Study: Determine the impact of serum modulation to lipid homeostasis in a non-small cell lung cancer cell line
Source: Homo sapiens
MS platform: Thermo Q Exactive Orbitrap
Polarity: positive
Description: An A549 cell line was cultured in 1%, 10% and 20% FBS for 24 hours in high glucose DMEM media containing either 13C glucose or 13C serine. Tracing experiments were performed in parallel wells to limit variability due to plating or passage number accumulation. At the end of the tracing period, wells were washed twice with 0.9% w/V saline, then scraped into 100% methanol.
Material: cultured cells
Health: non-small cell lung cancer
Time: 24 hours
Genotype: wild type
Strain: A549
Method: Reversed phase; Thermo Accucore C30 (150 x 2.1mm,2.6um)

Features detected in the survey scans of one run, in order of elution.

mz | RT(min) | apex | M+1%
744.493 | 17.71 | 6.4e5 | 49
756.538 | 17.71 | 5.1e5 | -
703.548 | 17.71 | 5.1e5 | -
785.637 | 17.71 | 4.7e5 | -
831.568 | 17.71 | 3.8e5 | -
445.119 | 17.71 | 2.2e5 | -
338.216 | 17.71 | 1.8e5 | -
712.336 | 17.71 | 1.8e5 | -
717.591 | 17.71 | 1.6e5 | -
830.657 | 17.71 | 1.6e5 | -
825.533 | 17.71 | 1.3e5 | -
753.524 | 17.71 | 1.0e5 | -
764.568 | 17.72 | 7.4e5 | -
699.536 | 17.72 | 3.1e5 | -
698.532 | 17.72 | 2.8e5 | -
267.171 | 17.72 | 1.8e5 | -
693.515 | 17.73 | 6.5e5 | 55
770.507 | 17.73 | 6.1e5 | 57
702.544 | 17.73 | 5.5e5 | -
707.563 | 17.73 | 3.4e5 | 57
701.542 | 17.73 | 3.3e5 | -
700.539 | 17.73 | 2.7e5 | -
805.632 | 17.73 | 2.4e5 | -
549.486 | 17.73 | 2.0e5 | -
697.529 | 17.73 | 1.9e5 | -
845.635 | 17.73 | 1.9e5 | -
712.488 | 17.73 | 1.6e5 | -
686.181 | 17.73 | 1.1e5 | -
751.537 | 17.74 | 9.6e5 | 42
783.630 | 17.74 | 8.8e5 | -
799.534 | 17.74 | 3.6e5 | -
250.086 | 17.74 | 1.7e5 | -
704.210 | 17.74 | 1.6e5 | -
713.583 | 17.74 | 1.5e5 | -
696.525 | 17.74 | 1.4e5 | -
715.590 | 17.75 | 2.0e5 | -
820.603 | 17.75 | 1.8e5 | -
801.599 | 17.75 | 1.3e5 | -
883.598 | 17.76 | 1.4e5 | -
714.586 | 17.76 | 1.2e5 | -
893.297 | 17.77 | 2.6e5 | 84
731.573 | 17.78 | 6.5e5 | -
723.545 | 17.78 | 2.9e5 | -
797.526 | 17.78 | 2.0e5 | -
578.512 | 17.78 | 1.6e5 | -
415.036 | 17.78 | 1.3e5 | -
730.570 | 17.79 | 6.6e5 | -
714.542 | 17.79 | 6.5e5 | -
728.561 | 17.79 | 5.4e5 | -
738.503 | 17.79 | 3.6e5 | -
753.565 | 17.80 | 9.9e5 | 73
752.562 | 17.80 | 6.2e5 | -
726.556 | 17.80 | 6.0e5 | -
575.502 | 17.80 | 4.0e5 | -
892.296 | 17.80 | 2.8e5 | -
777.231 | 17.80 | 1.3e5 | -
710.510 | 17.81 | 6.8e5 | 46
735.690 | 17.81 | 6.0e5 | -
762.504 | 17.81 | 5.0e5 | 46
749.552 | 17.81 | 4.8e5 | -
750.555 | 17.81 | 4.6e5 | -
599.503 | 17.81 | 4.1e5 | -
617.465 | 17.81 | 2.3e5 | -
578.126 | 17.81 | 2.0e5 | -
630.191 | 17.81 | 1.8e5 | -
803.623 | 17.81 | 1.6e5 | 82
355.069 | 17.82 | 8.3e5 | 22
751.558 | 17.82 | 7.0e5 | -
724.549 | 17.82 | 3.4e5 | -
765.512 | 17.82 | 2.2e5 | -
388.393 | 17.82 | 1.6e5 | -
794.688 | 17.82 | 1.6e5 | -
602.513 | 17.82 | 1.5e5 | -
739.508 | 17.82 | 1.4e5 | -
796.658 | 17.82 | 1.3e5 | -
342.107 | 17.82 | 1.1e5 | -
730.674 | 17.83 | 9.8e5 | -
907.599 | 17.83 | 6.7e5 | 55
786.623 | 17.83 | 4.6e5 | -
917.632 | 17.83 | 1.8e5 | 92
696.474 | 17.83 | 1.8e5 | -
920.642 | 17.83 | 1.8e5 | -
579.122 | 17.83 | 1.7e5 | -
798.664 | 17.83 | 1.5e5 | -
724.653 | 17.84 | 9.5e5 | -
904.589 | 17.84 | 8.4e5 | 58
805.321 | 17.84 | 3.9e5 | -
777.574 | 17.84 | 3.6e5 | -
921.646 | 17.84 | 2.8e5 | -
614.446 | 17.84 | 2.8e5 | -
788.294 | 17.84 | 2.5e5 | -
627.533 | 17.84 | 2.4e5 | -
594.574 | 17.84 | 2.0e5 | -
580.528 | 17.84 | 1.9e5 | -
915.625 | 17.84 | 1.7e5 | -
630.543 | 17.84 | 1.6e5 | -
590.562 | 17.84 | 1.6e5 | -
596.582 | 17.84 | 1.5e5 | -
887.561 | 17.84 | 1.4e5 | -
794.650 | 17.84 | 1.3e5 | -
